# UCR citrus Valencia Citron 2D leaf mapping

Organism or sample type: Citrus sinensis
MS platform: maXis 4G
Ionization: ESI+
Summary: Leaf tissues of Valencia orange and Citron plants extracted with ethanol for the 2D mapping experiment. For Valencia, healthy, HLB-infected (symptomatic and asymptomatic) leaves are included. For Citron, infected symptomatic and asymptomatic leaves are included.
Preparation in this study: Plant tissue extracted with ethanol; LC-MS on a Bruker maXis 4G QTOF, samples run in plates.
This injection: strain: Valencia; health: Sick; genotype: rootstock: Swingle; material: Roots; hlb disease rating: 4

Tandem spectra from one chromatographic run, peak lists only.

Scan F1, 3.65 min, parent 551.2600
Product m/z    Relative
-----------------------
    551.258         100
    549.263           8
    526.987           9
    519.540           6
    513.578           6
    495.273           8
    473.482           6
    470.225           5
    455.218           6
    424.503           6
    402.855           5
    399.117           6
    385.674           5
    367.228           6
    346.349           5
    315.164           5
    302.095           8
    287.122          22
    287.082           6
    248.072           5
    229.050           5
    224.151           5
    217.113           7
    205.194           5
    185.123           5
    176.095           5
    171.123           5
    161.134          10

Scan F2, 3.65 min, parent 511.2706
Product m/z    Relative
-----------------------
    511.276          28
    509.238          67
    494.149          25
    493.256          27
    493.137          33
    481.251          27
    475.252          34
    463.248          27
    461.208          18
    283.099          18
    267.064          19
    262.146          43
    261.114          25
    249.059          16
    246.088          24
    245.078         100
    244.132          51
    243.103          18
    238.141          20
    213.094          19
    203.103          25
    196.085          20
    177.074          19
    176.072          85
    175.043          16
    160.076          22
    151.076          16
    131.052          17

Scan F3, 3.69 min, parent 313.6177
Product m/z    Relative
-----------------------
    311.121          15
    302.108          22
    272.103          39
    271.089          20
    270.105          21
    265.149          16
    263.092          61
    259.103          37
    254.090          26
    250.101          20
    243.138          18
    242.104          16
    241.096          39
    235.150          16
    229.096          54
    224.152          18
    224.118          27
    224.089          18
    213.053          16
    212.090          17
    204.067          22
    161.144          20
    157.102          15
    149.060         100
    136.129          17
    116.985          21
     98.975          28
     97.026          21

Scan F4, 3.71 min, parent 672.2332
Product m/z    Relative
-----------------------
    650.218          26
    649.217         100
    632.216          15
    631.211          36
    629.251          58
    623.236          13
    621.219          18
    605.221          11
    603.210          17
    586.214          13
    585.206          17
    567.265          24
    545.205          33
    526.244          15
    525.246          90
    525.176          10
    513.276          13
    499.194          12
    483.240          22
    457.185          19
    440.186          12
    439.134          11
    419.188          12
    355.178          10
    355.115          30
    338.115          11
    274.061          10
    157.100          12

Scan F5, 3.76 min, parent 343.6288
Product m/z    Relative
-----------------------
    339.228          26
    337.178          30
    292.155          26
    291.174          27
    289.121          41
    280.116          81
    272.101          83
    271.107          24
    268.118          39
    267.169          57
    263.091          51
    259.113         100
    250.088          36
    249.098          25
    244.102          44
    238.102          39
    229.098          67
    224.089          24
    220.092          33
    199.110          35
    195.065          32
    195.014          28
    183.125          25
    171.087          28
    134.996          67
    133.099          28
    116.986          47
     98.974          69

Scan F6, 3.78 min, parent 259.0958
Product m/z    Relative
-----------------------
    259.096         100
    254.951           5
    252.951          10
    244.072           7
    243.055          31
    234.943          10
    230.927           4
    229.048          21
    227.127           9
    226.123          63
    226.065           4
    216.947           5
    215.068           4
    211.099          11
    205.049           4
    203.090           6
    201.056           6
    189.092           4
    189.058          21
    185.077           5
    184.076          21
    183.066           8
    174.057          12
    159.048           4
    154.065           4
    146.058           5
    131.967           4
    131.043           3

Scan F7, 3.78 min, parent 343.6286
Product m/z    Relative
-----------------------
    329.093          52
    316.079          53
    301.129          29
    301.057          36
    297.196          34
    288.082          48
    286.080          30
    259.108         100
    258.124          38
    251.104          35
    250.104          29
    243.060          28
    241.098          73
    232.102          31
    229.098          86
    229.076          40
    213.064          30
    208.077          30
    207.087          30
    199.110          39
    193.101          38
    187.112          29
    185.111          34
    183.065          33
    178.080          34
    175.072          59
    134.999          44
    116.988          27

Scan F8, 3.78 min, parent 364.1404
Product m/z    Relative
-----------------------
    353.131          57
    333.134          51
    311.201          27
    306.051          30
    301.132          39
    293.105         100
    292.131          27
    280.114          28
    272.103          57
    266.118          30
    263.095          35
    259.106          50
    255.081          27
    250.104          41
    247.111          32
    240.088          31
    235.095          50
    232.072          30
    229.094          38
    228.111          68
    224.083          34
    212.148          29
    208.087          29
    195.022          49
    194.062          29
    158.017          30
    134.998          29
     98.971          57

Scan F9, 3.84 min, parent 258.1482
Product m/z    Relative
-----------------------
    258.146          75
    252.951          27
    244.064          14
    243.089          34
    243.053          40
    240.102          12
    236.947          12
    234.945          39
    231.102          11
    230.115          11
    230.076          14
    229.047          29
    226.124         100
    218.088          11
    216.921          11
    216.065          26
    215.057          78
    212.064          11
    205.049          41
    204.068          26
    202.031          11
    190.056          11
    189.073          11
    187.065          15
    184.077          44
    183.069          17
    174.075          12
    174.056          27

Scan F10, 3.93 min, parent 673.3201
Product m/z    Relative
-----------------------
    673.321          29
    601.267          10
    569.306          17
    534.246          34
    533.238         100
    466.304          26
    465.293          43
    447.290          31
    429.229           9
    405.239          13
    393.238          16
    348.255           9
    326.218          18
    325.214          69
    283.172          13
    271.163           9
    269.159          10
    249.123          10
    223.146          12
    221.132          10
    213.125          11
    197.129          13
    185.131          18
    183.116          17
    179.104          14
    171.115          11
    145.099          14
    143.087          22

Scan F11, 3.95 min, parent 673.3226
Product m/z    Relative
-----------------------
    673.324          17
    601.273           9
    587.221          11
    569.319          21
    534.247          23
    533.236         100
    466.304          16
    465.303          57
    447.287          17
    429.226          17
    405.244           9
    393.238          20
    326.220          16
    325.216          69
    325.179          10
    283.171          28
    279.185           9
    261.169          10
    252.185          10
    249.161          14
    223.153          15
    211.144          11
    209.129          13
    183.119          13
    159.114          10
    143.083          11
    141.087          16
    121.100          11

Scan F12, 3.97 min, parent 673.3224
Product m/z    Relative
-----------------------
    673.318          13
    601.260          20
    569.312          29
    534.251          23
    533.238         100
    499.207          13
    466.299          24
    465.296          50
    465.225          13
    448.288          17
    447.291          20
    393.241          18
    393.207          14
    366.233          13
    333.166          12
    325.216          84
    299.197          15
    285.181          20
    269.148          16
    253.154          13
    249.152          13
    219.139          12
    209.132          24
    207.068          17
    183.116          18
    169.101          13
    145.099          15
     99.042          20

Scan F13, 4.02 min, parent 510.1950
Product m/z    Relative
-----------------------
    507.220           9
    489.169           5
    444.711           5
    439.164           5
    395.175           5
    393.166           5
    327.046           5
    316.959           5
    309.342           5
    300.209           5
    289.051           6
    283.093           9
    281.074           6
    265.122           5
    264.152           5
    263.149          12
    262.143         100
    245.137           7
    244.132          39
    188.069          26
    177.073          14
    176.070          39
    169.054           5
    151.012           5
    133.030           5
    127.037           6
    121.065           7
    113.061           5

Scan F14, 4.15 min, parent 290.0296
Product m/z    Relative
-----------------------
    290.028          17
    288.087          92
    281.083           1
    275.076           3
    274.067          18
    273.064         100
    273.002           1
    270.027           7
    263.041           1
    258.078           1
    258.041           2
    250.012           1
    245.067           9
    244.059           4
    237.940           1
    231.048           3
    230.801           1
    230.045           9
    217.067           3
    216.064           3
    213.032           2
    202.047           2
    201.039           1
    198.056           2
    195.078           1
    190.043           2
    184.042           4
    160.038           1

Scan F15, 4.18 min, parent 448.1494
Product m/z    Relative
-----------------------
    426.656          25
    426.154          56
    411.205          10
    405.141          19
    396.145         100
    387.075          11
    369.238          16
    365.044           9
    348.040          10
    347.025          11
    336.122          26
    315.113          21
    289.093           9
    288.084          13
    285.111          15
    279.037          21
    277.173          10
    273.069           9
    261.023          11
    229.042           9
    219.020          16
    177.008           9
    175.083          12
    170.996          17
    158.998          10
    156.091           9
    135.080          11
    121.063           9

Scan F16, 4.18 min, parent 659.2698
Product m/z    Relative
-----------------------
    659.270          22
    657.259          10
    631.122          26
    615.885          10
    615.124          12
    614.121          21
    613.111         100
    601.252          10
    599.251          36
    581.249          12
    475.228          13
    437.187          14
    393.196          15
    380.066          25
    373.188          15
    365.034          25
    362.056          26
    347.028          46
    344.039          11
    288.091          20
    275.139          11
    217.121          10
    197.087          14
    187.108          10
    161.059          21
    149.095          10
    133.064          11
     95.012          10

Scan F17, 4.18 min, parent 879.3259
Product m/z    Relative
-----------------------
    879.323         100
    877.337           4
    876.320           4
    819.308           7
    801.596           4
    718.270           8
    717.266          11
    699.258           3
    657.247           8
    639.241           8
    631.127           4
    613.253           5
    613.110           9
    597.145           8
    421.668           4
    380.069           3
    377.165           4
    362.051           6
    347.031           7
    328.073           3
    310.069          73
    289.088           6
    288.087          31
    273.060           5
    273.038           4
    265.134           3
    234.111           4
    229.086           6

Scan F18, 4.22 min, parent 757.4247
Product m/z    Relative
-----------------------
    757.425         100
    755.319           6
    657.242           6
    644.340          12
    627.318           9
    626.331           9
    616.348           9
    598.328           5
    487.280           6
    486.272          15
    485.311           6
    441.261           5
    385.256           6
    374.193          11
    373.186          17
    261.087           6
    248.146           7
    245.127          13
    243.089           7
    242.146           8
    242.083          11
    235.139           5
    219.065           7
    218.138           8
    217.132          17
    201.123           6
    145.047           8
    129.101           7

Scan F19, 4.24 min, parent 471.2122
Product m/z    Relative
-----------------------
    471.216         100
    469.257           6
    469.216           2
    468.134           2
    453.196           3
    425.195           3
    367.194           4
    329.879           3
    323.194           3
    311.100           2
    270.166           2
    267.120           7
    260.184           2
    245.139           4
    244.135           3
    234.098           3
    227.090          10
    224.093           2
    209.083           3
    207.067           4
    199.084           2
    193.105           2
    187.096           2
    183.119           2
    169.111           2
    161.058           4
    127.043           2
    119.082           3

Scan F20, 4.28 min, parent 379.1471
Product m/z    Relative
-----------------------
    359.134           6
    347.124         100
    338.123          15
    335.203           5
    329.111           5
    325.128          26
    317.121          10
    316.124          56
    307.119          37
    303.138           5
    299.112           9
    294.132          12
    281.104           4
    235.098           4
    230.103           5
    219.018           6
    207.038           4
    195.017          10
    177.007          47
    161.130           5
    158.997          25
    157.105           4
    119.086           5
    116.986           4
    107.085           4
     98.975          17
     95.011           5
     89.024           6

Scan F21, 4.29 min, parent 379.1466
Product m/z    Relative
-----------------------
    356.136          12
    348.129          23
    347.126         100
    338.131          16
    325.127          35
    316.125          69
    307.119          32
    299.111           7
    275.125           8
    272.117           6
    245.102          13
    235.099          11
    226.095           9
    225.090           7
    219.017          12
    213.103           7
    207.119           8
    201.071           7
    189.164           7
    178.009           7
    177.006          49
    159.114          11
    158.996          43
    145.065           9
    143.091           7
    129.025           8
    116.985           9
     98.974          24

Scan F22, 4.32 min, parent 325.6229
Product m/z    Relative
-----------------------
    314.114          15
    303.109          34
    294.101          11
    291.098         100
    285.106          13
    282.094          68
    281.112          21
    273.085          20
    264.084          12
    260.099          18
    255.080          11
    251.096          20
    246.103          11
    242.089          35
    239.085          10
    238.086          29
    229.096          12
    227.087          14
    224.085          21
    220.080          15
    216.084          15
    215.078          15
    211.085          10
    207.084          43
    198.080          13
    195.070          12
    187.110          11
     95.050          14

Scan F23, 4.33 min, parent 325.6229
Product m/z    Relative
-----------------------
    324.059          13
    305.105          13
    303.113          12
    297.110          12
    291.098         100
    284.095          20
    282.103          15
    282.080          13
    273.086          23
    271.094          11
    269.098          11
    269.070          11
    268.063          19
    263.906          11
    260.095          15
    253.087          12
    251.089          19
    245.094          27
    242.084          30
    239.067          12
    238.085          23
    234.087          12
    218.097          11
    216.076          11
    207.088          11
    195.078          13
    131.052          11
    107.086          12

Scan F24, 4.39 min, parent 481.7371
Product m/z    Relative
-----------------------
    481.737         100
    475.250           3
    474.742           4
    473.739           3
    473.232           7
    472.735          10
    468.836           2
    468.233           3
    467.743           6
    466.744           3
    459.727           2
    458.740           3
    430.732           2
    418.200           2
    404.177           3
    396.189           3
    353.664           2
    350.874           2
    342.224           2
    329.175           2
    320.141           2
    310.127           2
    308.082           3
    305.123           3
    296.122           2
    222.088           3
    217.120           3
    153.104           2

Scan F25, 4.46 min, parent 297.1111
Product m/z    Relative
-----------------------
    297.109         100
    295.090           3
    282.095          12
    281.348           5
    276.013           3
    273.085           4
    266.127           4
    251.065           5
    250.942           5
    247.051           6
    245.093           3
    245.054           3
    240.093           3
    235.055           3
    228.078           3
    222.941           3
    218.116           3
    215.107           3
    204.996           3
    196.110           3
    192.062           5
    179.150           4
    175.148           3
    173.130           3
    133.035           3
    125.094           3
    121.107           4
    109.079           3

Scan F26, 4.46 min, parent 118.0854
Product m/z    Relative
-----------------------
    118.084         100
    107.020          11
     91.053           7
     76.929           7

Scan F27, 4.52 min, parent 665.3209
Product m/z    Relative
-----------------------
    622.028           5
    614.896           3
    573.206           3
    566.088           3
    548.806           3
    534.234           3
    483.202           3
    387.183           3
    386.230           3
    375.125           3
    365.158          11
    364.151          28
    354.011           3
    349.824           3
    348.171           3
    346.142           3
    337.104           8
    324.154           4
    321.169           3
    293.183           3
    274.063           3
    244.103          21
    243.099         100
    237.033           3
    234.092           3
    184.079           2
    181.082           2
    167.071           2

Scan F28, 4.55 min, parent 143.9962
Product m/z    Relative
-----------------------
    130.030           9
    125.992          22
    122.018         100
    121.960           5
    120.983           9
    120.026           9
    102.012           6
    101.951          11
     85.961           7
     84.961          11

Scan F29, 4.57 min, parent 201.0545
Product m/z    Relative
-----------------------
    201.058          61
    198.068          14
    194.991          34
    192.045          29
    190.052          24
    189.910          13
    187.043          43
    180.028          24
    178.213          13
    178.038          66
    176.977          30
    174.115          17
    174.065          20
    172.083          17
    169.068          18
    169.033         100
    168.015          13
    166.075          13
    160.029          55
    158.068          13
    155.072          14
    150.044          14
    149.021          13
    146.056          17
    141.041          16
    140.066          14
    128.950          20
    128.066          15

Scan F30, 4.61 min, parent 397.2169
Product m/z    Relative
-----------------------
    397.222          17
    304.141          15
    303.137         100
    275.145          11
    265.159           8
    251.142           5
    237.124           8
    225.127           6
    223.118           7
    220.086           5
    219.078           8
    205.102           8
    199.111          10
    198.101           6
    197.100           8
    192.097           4
    175.102           5
    173.096          38
    171.085           7
    169.063           5
    159.080           6
    158.072           8
    157.064           7
    155.085          11
    133.063           5
    129.068           6
    128.062           6
    116.088           4

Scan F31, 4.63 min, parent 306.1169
Product m/z    Relative
-----------------------
    287.145          30
    285.068          37
    283.101         100
    283.066          35
    282.029          31
    276.107          23
    273.257          36
    273.058          21
    267.063          96
    259.090          27
    256.090          23
    253.107          29
    252.099          23
    247.088          28
    246.083          30
    243.092          40
    238.104          39
    235.073          26
    229.094          38
    225.098          28
    223.061          34
    205.060          23
    201.092          22
    181.015          39
    159.114          22
    155.084          23
    135.082          29
    113.962          25

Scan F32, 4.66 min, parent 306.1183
Product m/z    Relative
-----------------------
    295.109          51
    294.097          14
    285.066          16
    284.108          26
    283.102          60
    282.093          27
    281.081          20
    278.086          14
    275.083          14
    272.066          15
    267.061         100
    265.096          17
    264.066          14
    260.103          19
    259.096          77
    252.099          21
    245.096          14
    245.053          15
    244.082          14
    243.057          14
    217.112          14
    213.086          29
    211.110          14
    205.050          16
    197.115          17
    158.059          23
    134.060          34
    121.027          16

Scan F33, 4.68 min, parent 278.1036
Product m/z    Relative
-----------------------
    278.107          42
    266.113           3
    259.094           3
    258.969           5
    249.069           3
    247.074           4
    246.078           3
    246.050           3
    235.924           3
    234.953           5
    231.937           3
    222.051           4
    215.058           3
    213.931           3
    207.100           2
    205.044           5
    193.093           3
    178.970           2
    178.058           3
    177.066           3
    175.078           3
    167.054           6
    166.049         100
    150.043           3
    123.075           2
    121.029          12
    113.060          15
     85.065           3

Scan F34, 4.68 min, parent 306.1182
Product m/z    Relative
-----------------------
    304.044          18
    303.074           6
    294.104           7
    281.080           5
    273.093           5
    272.070           6
    263.907           7
    260.094           5
    259.093          22
    254.053           7
    249.090           6
    244.079           6
    233.110           6
    230.078           7
    229.105           6
    225.081           6
    215.084           6
    206.981           5
    206.111           6
    205.101           5
    197.099           5
    187.051           6
    165.024           6
    142.066          11
    135.056           6
    134.059         100
    116.049          10
     91.053           6

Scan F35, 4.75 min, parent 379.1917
Product m/z    Relative
-----------------------
    379.187          16
    377.211           4
    377.175           4
    366.119           6
    366.079           6
    362.337           4
    341.867           4
    337.062           4
    336.016           5
    313.204           4
    306.068           4
    305.072           6
    293.159           6
    291.085           5
    277.114           5
    273.115           4
    271.090           6
    268.897           5
    268.084           5
    259.084           5
    229.103           5
    213.041           5
    207.043           6
    204.069           6
    204.034           5
    159.008         100
    107.084           8
     95.011           6

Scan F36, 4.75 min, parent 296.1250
Product m/z    Relative
-----------------------
    296.122         100
    284.089           6
    283.086          12
    282.097          16
    273.058           6
    268.085          14
    267.274           7
    266.056          11
    262.989           8
    255.088          14
    254.083          25
    253.085          57
    239.066           8
    238.033           9
    237.125           9
    231.955           9
    227.061          10
    225.041          11
    223.079           7
    201.163           7
    201.068           7
    185.132           6
    171.051           7
    154.030          11
    131.092           9
    123.115           7
    123.087          10
    106.036          10

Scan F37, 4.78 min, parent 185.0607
Product m/z    Relative
-----------------------
    181.957          29
    180.056          76
    179.050          34
    179.035          25
    176.039          65
    175.037          28
    174.050          34
    172.966          28
    171.047          58
    162.179          32
    162.045         100
    161.974          29
    161.188          41
    160.970          23
    157.060          17
    152.022          52
    151.040          25
    147.025          30
    145.965          25
    145.058          20
    144.031          37
    144.002          40
    143.016          30
    128.998          25
    117.994          26
     78.005          23

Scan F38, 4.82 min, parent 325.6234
Product m/z    Relative
-----------------------
    313.097          42
    302.004          20
    297.115          17
    297.046          18
    294.103          46
    291.084          24
    285.108          30
    282.091         100
    275.828          22
    262.157          17
    259.092          20
    251.083          19
    236.778          21
    205.087          25
    204.073          23
    200.079          17
    199.073          43
    198.003          27
    187.963          29
    187.111          33
    184.083          20
    181.088          17
    173.097          28
    172.017          24
    167.052          19
    113.962          25
     95.014          18
     81.031          17

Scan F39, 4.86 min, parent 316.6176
Product m/z    Relative
-----------------------
    305.104           7
    294.105          16
    291.089           5
    285.099           8
    283.098           8
    282.094         100
    273.088          16
    251.098           4
    247.106           3
    242.090           5
    238.094           6
    237.062           4
    234.075           4
    229.085           5
    225.036           4
    223.150           3
    220.091           4
    208.081           4
    207.065           3
    206.111           3
    206.078           4
    200.082           4
    183.115           3
    173.054           5
    149.059          10
    143.082           3
    121.100           4
     81.033           4

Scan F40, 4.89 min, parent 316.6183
Product m/z    Relative
-----------------------
    314.119           7
    305.103          18
    299.032           7
    294.101          34
    291.095          16
    289.838           7
    285.098          23
    283.088           9
    282.093         100
    273.086          14
    271.054          11
    269.105           8
    268.089           8
    265.124           7
    260.102           9
    248.296           7
    239.075           7
    215.091           9
    211.088          11
    200.073          15
    198.022          11
    175.068           7
    160.046           9
    151.026          10
    150.065          12
    149.062          55
    105.032          27
     74.975           7

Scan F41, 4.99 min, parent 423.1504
Product m/z    Relative
-----------------------
    423.151         100
    416.110           3
    414.141           3
    390.936           3
    384.179           4
    383.136           3
    369.143           3
    364.073           3
    364.032           3
    359.244           2
    336.927           3
    332.853           3
    330.993           3
    327.062           3
    321.097           2
    320.135           2
    317.120           3
    314.102           2
    274.100           2
    272.088           8
    251.073           2
    249.087           3
    237.087           3
    217.122           3
    214.085           2
    158.072           3
    156.079           2
    130.063          25

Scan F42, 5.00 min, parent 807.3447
Product m/z    Relative
-----------------------
    807.343         100
    780.346          10
    779.351          17
    745.283           9
    660.291          11
    622.268          10
    607.252          11
    532.364          10
    528.130          11
    511.289           9
    474.207          13
    460.199          11
    456.180          16
    443.170          20
    404.883           9
    385.149           9
    359.149          10
    357.161          10
    337.115          19
    296.087          12
    285.128           9
    275.114          10
    274.116          15
    272.095          17
    243.089          12
    176.073          54
    159.090          29
    130.060          13

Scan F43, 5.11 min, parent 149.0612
Product m/z    Relative
-----------------------
    149.059         100
    144.037          35
    132.003          87
    130.008          56
    122.016          20
    110.009          16
    108.064          30
    106.984          21
     78.994          35

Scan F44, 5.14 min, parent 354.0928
Product m/z    Relative
-----------------------
    354.088         100
    352.180           8
    342.179          10
    337.197           7
    333.097          12
    327.894           8
    321.160           8
    317.031           7
    316.673           9
    311.113           8
    310.938           8
    304.119          17
    295.118           7
    283.023           9
    280.152          10
    279.881           8
    278.178           8
    261.953           7
    260.923           8
    233.076           8
    222.041           7
    200.873          12
    200.043           9
    199.064           9
    187.123          10
    156.013          14
    145.063          10
    136.995          10

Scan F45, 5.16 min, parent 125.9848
Product m/z    Relative
-----------------------
    120.977           5
    102.968          27
     84.959         100
     84.045           9

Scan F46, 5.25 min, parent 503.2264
Product m/z    Relative
-----------------------
    503.230          17
    501.214           6
    500.138           6
    467.206           4
    459.239          17
    441.261          10
    423.258           9
    423.222           5
    383.183          16
    381.200           4
    371.182           4
    353.176           6
    353.131           4
    345.229           4
    344.227          18
    343.227         100
    328.146           4
    258.075           4
    252.115           3
    244.060           6
    228.191          10
    213.164           5
    199.127           3
    181.098           5
    171.081           4
    161.059          14
    123.079           4
    107.089           3

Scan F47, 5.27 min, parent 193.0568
Product m/z    Relative
-----------------------
    193.060          27
    187.042          10
    186.895          13
    186.065          11
    185.060           7
    180.052          15
    179.047          89
    170.043         100
    161.036          33
    161.011          16
    155.078           6
    154.074          16
    150.969          12
    147.040          13
    146.024           9
    135.048           9
    135.022          10
    131.934           9
    128.061          22
    114.968          14

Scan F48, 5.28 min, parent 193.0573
Product m/z    Relative
-----------------------
    193.056          55
    191.049          16
    187.030          20
    185.060          38
    185.022          11
    182.043          11
    181.190          16
    180.903           9
    179.045          83
    175.994          13
    171.040          12
    170.215          25
    170.040         100
    169.976          17
    167.069          11
    164.890          11
    161.031          37
    155.083          24
    153.071          15
    152.064           9
    143.027          30
    135.043          12
    134.026          10
    128.056          13
    127.023           9
    119.087          20
    117.069          10

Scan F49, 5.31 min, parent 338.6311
Product m/z    Relative
-----------------------
    337.103         100
    316.116           8
    273.110          20
    264.110          14
    259.107           8
    255.098           7
    252.102          11
    249.112           6
    243.095          22
    236.089           8
    235.093          11
    234.092          19
    229.104          14
    228.095           6
    221.099          10
    221.077           8
    217.117           8
    216.115          24
    212.096          10
    195.116           8
    176.023          16
    159.079           7
    158.015          14
    144.055           8
    140.005          11
    135.079           7
    116.984          13
     98.975          33

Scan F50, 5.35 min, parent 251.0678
Product m/z    Relative
-----------------------
    251.068         100
    137.890           1

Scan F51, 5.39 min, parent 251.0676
Product m/z    Relative
-----------------------
    251.068         100
    134.060           1
